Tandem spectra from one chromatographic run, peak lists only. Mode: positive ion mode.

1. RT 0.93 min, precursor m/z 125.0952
mass/charge,I(rel)
89.9405,9
107.0718,20
125.0937,100

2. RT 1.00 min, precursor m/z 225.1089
mass/charge,I(rel)
96.0530,18
99.0432,6
109.1040,6
114.0941,10
131.0905,10
149.1328,7
176.0686,9
179.1338,8
182.0626,6
189.1277,8
200.9893,10
202.9958,8
207.0890,11
225.1118,100

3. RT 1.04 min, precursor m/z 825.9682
mass/charge,I(rel)
195.0754,5
245.8950,4
265.9057,9
266.8905,5
276.9539,5
325.0054,4
337.8981,5
469.9167,6
545.9638,5
581.9410,13
610.0975,5
693.9641,8
823.0193,5
825.9654,100

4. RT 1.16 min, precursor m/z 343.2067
mass/charge,I(rel)
105.0324,4
163.0751,47
164.0734,7
183.0992,100
183.1458,5
184.1018,10
185.0988,7
207.0258,4
221.1369,4
223.0939,4
225.1459,5
245.2221,5
278.0069,5
308.0891,5

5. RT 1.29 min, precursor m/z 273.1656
mass/charge,I(rel)
81.0687,6
114.0932,12
115.0712,5
123.1112,6
133.0986,6
183.0991,9
195.0793,6
195.1075,6
225.0127,9
226.0639,7
239.2241,6
257.2448,15
271.1422,7
273.1670,100

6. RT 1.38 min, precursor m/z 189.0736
mass/charge,I(rel)
117.0687,6
118.0647,37
130.0343,6
134.9984,6
142.0927,6
144.0797,33
146.0598,100
155.1013,10
158.0547,7
170.0559,13
171.0618,8
171.0983,9
173.0784,7
189.0756,30

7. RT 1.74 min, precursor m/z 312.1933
mass/charge,I(rel)
101.0590,6
117.0910,6
148.1070,6
156.0753,17
181.0862,7
211.1645,5
238.1665,5
251.1665,5
266.1845,32
293.2119,5
294.1757,12
295.1909,5
300.1209,5
312.1925,100

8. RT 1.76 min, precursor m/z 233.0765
mass/charge,I(rel)
82.0704,10
99.0453,9
129.0930,12
153.0905,10
181.0837,15
181.1255,12
187.0052,12
187.0509,11
193.0293,11
197.0876,12
215.0931,11
217.0426,13
217.1118,18
233.0775,100

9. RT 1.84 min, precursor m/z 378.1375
mass/charge,I(rel)
85.0306,19
137.0581,15
138.0652,16
140.0464,15
155.0706,44
180.0846,32
181.0815,18
199.0585,100
200.0632,39
218.1368,14
235.0795,16
303.0829,18
304.1127,14
361.3182,21

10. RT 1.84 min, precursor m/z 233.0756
mass/charge,I(rel)
96.0764,38
141.0916,52
151.0692,60
155.1082,38
156.0714,44
169.1183,40
171.1028,40
179.1080,41
181.0905,52
197.0901,43
197.1312,60
199.0954,69
217.1029,100
217.1482,49

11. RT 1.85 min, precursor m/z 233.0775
mass/charge,I(rel)
95.0472,7
100.0878,6
101.0616,8
151.0756,7
179.1047,14
188.0639,7
197.0822,7
197.1111,8
199.1279,9
215.0975,8
215.1250,9
216.1272,9
217.1076,21
233.0788,100

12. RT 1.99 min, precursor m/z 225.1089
mass/charge,I(rel)
107.0715,9
121.0830,9
131.0722,6
149.1136,7
163.1206,7
166.0931,7
179.0667,8
179.1079,16
195.1583,7
207.0629,13
207.1362,9
208.1378,8
209.1192,10
225.1085,100

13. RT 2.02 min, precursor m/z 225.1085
mass/charge,I(rel)
95.0893,4
99.0490,5
99.0798,4
121.0957,4
165.1269,5
172.1183,4
175.0418,4
179.1254,4
201.0368,4
207.1165,6
209.1175,8
209.1536,5
223.0899,5
225.1081,100

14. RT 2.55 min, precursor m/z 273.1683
mass/charge,I(rel)
95.0574,6
110.0708,6
142.0520,8
155.1064,7
174.0708,7
181.0869,9
212.1297,9
219.0994,14
221.1189,10
223.1322,6
237.1163,7
239.1274,24
257.1385,7
273.1678,100

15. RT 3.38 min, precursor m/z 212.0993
mass/charge,I(rel)
105.0336,33
106.0371,3
149.0595,100
150.0631,12

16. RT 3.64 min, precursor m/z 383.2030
mass/charge,I(rel)
117.0908,17
159.0795,15
175.1321,12
177.0903,13
181.0480,14
184.0746,23
233.0439,13
267.1597,11
347.1749,12
365.1974,12
367.2607,20
381.1937,36
381.2197,48
383.2047,100

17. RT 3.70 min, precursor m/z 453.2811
mass/charge,I(rel)
167.0683,2
253.1381,1
255.1380,1
265.1389,1
271.0963,1
335.1574,1
393.2227,1
417.2056,1
419.2607,1
433.2570,4
435.2697,2
451.2292,15
451.2648,51
453.2822,100

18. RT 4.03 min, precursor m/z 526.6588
mass/charge,I(rel)
87.0458,8
89.0603,70
102.0680,14
117.0899,8
131.0718,8
133.0862,100
177.1117,50
199.1249,9
221.1371,24
239.1477,9
265.1651,11
283.1753,15
327.2002,19
371.2283,11

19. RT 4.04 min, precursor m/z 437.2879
mass/charge,I(rel)
149.0950,2
163.0647,2
167.1045,2
245.1429,2
377.2291,3
385.2291,2
403.2601,4
417.2653,4
419.2788,4
420.2735,2
435.1932,6
435.2357,35
435.2694,28
437.2864,100

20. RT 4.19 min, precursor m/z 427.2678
mass/charge,I(rel)
99.0438,25
109.0660,24
125.0941,22
359.2619,22
377.2693,26
393.2234,25
393.2536,26
395.2438,22
395.2794,30
409.2340,27
411.2370,26
425.2113,22
425.2446,23
427.2648,100

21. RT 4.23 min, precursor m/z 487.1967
mass/charge,I(rel)
177.0520,6
178.0622,15
227.1329,6
261.1091,29
265.1445,5
325.1433,100
326.1456,21
435.2731,5
451.2679,7
453.2732,6
469.3385,8
484.2971,5
485.2342,18
485.2986,6

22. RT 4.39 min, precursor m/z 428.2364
mass/charge,I(rel)
125.0976,27
149.0590,40
167.1080,27
211.1313,25
225.1131,24
275.1291,24
307.1138,23
377.2704,40
393.2628,29
395.2050,27
395.2456,35
395.2758,24
409.2531,35
428.2318,100

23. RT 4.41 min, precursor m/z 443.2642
mass/charge,I(rel)
99.0438,43
119.0839,42
125.0949,54
143.1055,47
153.0906,42
207.1378,39
391.2487,61
393.2681,64
409.2632,100
425.2197,57
425.2451,56
425.3003,41
427.2353,63
441.2101,61

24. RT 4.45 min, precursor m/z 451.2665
mass/charge,I(rel)
121.1027,5
137.0942,5
167.1061,7
183.1022,11
227.1259,7
245.1356,11
251.1217,5
333.1690,8
351.2209,6
415.2351,14
433.2512,10
434.2582,5
449.2508,65
451.2654,100

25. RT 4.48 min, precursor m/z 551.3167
mass/charge,I(rel)
165.0884,7
184.0706,11
227.1326,6
249.1483,8
335.1866,11
435.2343,10
491.2750,6
514.2789,6
533.3087,12
535.3162,7
548.2964,6
549.3040,61
549.3801,15
551.3200,100

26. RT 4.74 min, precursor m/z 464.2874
mass/charge,I(rel)
109.0638,29
189.1124,70
203.1283,41
227.1271,31
241.1467,46
245.1369,100
249.1140,43
259.1541,73
411.2392,30
427.2313,43
429.2504,88
430.2516,32
447.2501,39
462.2827,35

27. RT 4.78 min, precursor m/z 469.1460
mass/charge,I(rel)
99.0432,4
209.1133,3
227.1265,6
283.1466,3
417.2627,3
433.2581,4
435.2950,3
450.3256,3
451.2720,3
453.2465,3
467.2264,6
467.2702,7
467.2987,6
469.1468,100

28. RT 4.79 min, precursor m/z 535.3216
mass/charge,I(rel)
213.1136,11
309.1642,9
355.2129,11
373.2242,6
377.1927,6
387.2029,6
419.2399,13
435.2330,6
477.2808,7
497.2722,7
515.2875,12
517.3158,7
533.3076,68
535.3237,100

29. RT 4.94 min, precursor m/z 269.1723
mass/charge,I(rel)
93.0692,18
123.0820,8
135.1226,8
147.1150,12
149.1322,8
159.1100,9
175.1112,8
177.0564,9
197.0863,8
223.1367,17
251.1820,19
253.1386,9
253.1777,10
269.1727,100

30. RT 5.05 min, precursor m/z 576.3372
mass/charge,I(rel)
125.0964,25
143.1053,34
151.1122,28
227.1258,100
229.1456,25
245.1406,26
419.2379,26
541.3036,53
542.2952,28
555.2897,24
559.3205,57
573.3101,35
574.3461,46
576.3306,81

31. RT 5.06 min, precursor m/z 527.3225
mass/charge,I(rel)
133.1009,39
223.1308,46
227.1288,58
293.2156,38
475.3027,37
477.3105,51
491.2928,44
493.2779,47
493.3199,50
495.3039,36
507.2918,34
511.3572,37
525.3047,58
527.3253,100

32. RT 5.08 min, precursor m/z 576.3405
mass/charge,I(rel)
189.1116,31
213.1121,82
227.1277,98
245.1368,30
369.1882,32
383.2061,78
387.1986,52
401.2181,100
402.2199,35
539.2819,37
540.2879,30
541.3030,31
557.2957,69
558.2998,37

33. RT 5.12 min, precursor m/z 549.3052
mass/charge,I(rel)
125.0959,16
217.1433,15
227.1263,17
245.1377,22
373.2222,14
511.3420,12
515.3067,14
529.2902,13
529.3555,12
533.3371,18
546.3571,19
547.3209,57
547.3600,100
549.3049,80

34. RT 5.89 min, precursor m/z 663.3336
mass/charge,I(rel)
227.1271,10
249.1055,7
307.1465,5
355.1478,14
399.2390,5
453.2552,5
475.2258,9
625.3755,7
644.4241,5
660.3950,5
661.3251,7
661.3812,19
661.4118,15
663.3380,100

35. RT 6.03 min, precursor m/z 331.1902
mass/charge,I(rel)
95.0823,4
105.0326,5
109.0626,5
149.0599,100
150.0604,9
155.1091,6
167.0707,5
173.1242,4
237.2221,6
239.2359,6
253.2157,5
255.2361,4
295.2259,8
313.2791,12

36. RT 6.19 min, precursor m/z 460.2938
mass/charge,I(rel)
119.0842,4
123.0427,4
133.0859,4
165.0923,4
195.1217,15
363.3097,100
364.3139,24
365.3181,4
380.3418,15
425.2978,4
441.3308,4
443.3266,4
457.2843,6
458.2848,12

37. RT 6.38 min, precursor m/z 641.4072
mass/charge,I(rel)
105.0333,6
157.0846,4
163.0754,100
163.1084,4
164.0770,9
165.0803,4
184.0700,4
343.1561,10
365.1326,12
561.3955,55
562.3979,15
595.3434,7
623.4420,5
639.4185,9

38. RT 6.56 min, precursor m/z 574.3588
mass/charge,I(rel)
125.0955,36
133.0855,46
189.1117,47
227.1272,73
228.2041,23
245.1397,24
369.2285,57
371.2462,40
415.2303,33
539.3167,53
541.3400,26
557.3371,100
558.3389,35
574.3542,42

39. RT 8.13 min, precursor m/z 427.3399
mass/charge,I(rel)
95.0500,12
111.0784,3
125.0595,5
143.0673,2
153.0896,7
163.1471,2
265.2510,7
275.2696,2
397.2884,2
407.3315,2
410.2827,2
425.3293,6
425.3673,3
427.3409,100

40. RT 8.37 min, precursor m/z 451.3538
mass/charge,I(rel)
95.0505,17
109.0985,10
175.1483,14
177.1665,17
185.1289,11
200.1499,10
201.1595,12
202.1689,15
217.1928,9
228.1918,13
241.1898,13
391.3329,10
414.3565,13
449.3246,100

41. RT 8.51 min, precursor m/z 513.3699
mass/charge,I(rel)
81.0288,16
101.0965,10
115.1122,90
116.1144,12
117.0906,55
173.1521,100
174.1567,11
175.1319,27
231.1975,27
233.1738,41
291.2148,11
479.3709,10
511.3895,17
513.3762,99

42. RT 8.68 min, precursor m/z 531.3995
mass/charge,I(rel)
99.0819,16
115.1121,33
117.0905,100
173.1581,26
175.1322,26
195.0968,19
227.1290,27
229.1435,28
233.1729,27
339.2949,23
493.3867,28
521.3751,20
528.3929,16
529.3671,20

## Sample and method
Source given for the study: Homo sapiens
Instrument: maXis
Preparation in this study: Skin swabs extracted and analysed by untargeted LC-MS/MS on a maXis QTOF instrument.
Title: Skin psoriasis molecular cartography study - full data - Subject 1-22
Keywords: Skin, Psoriasis
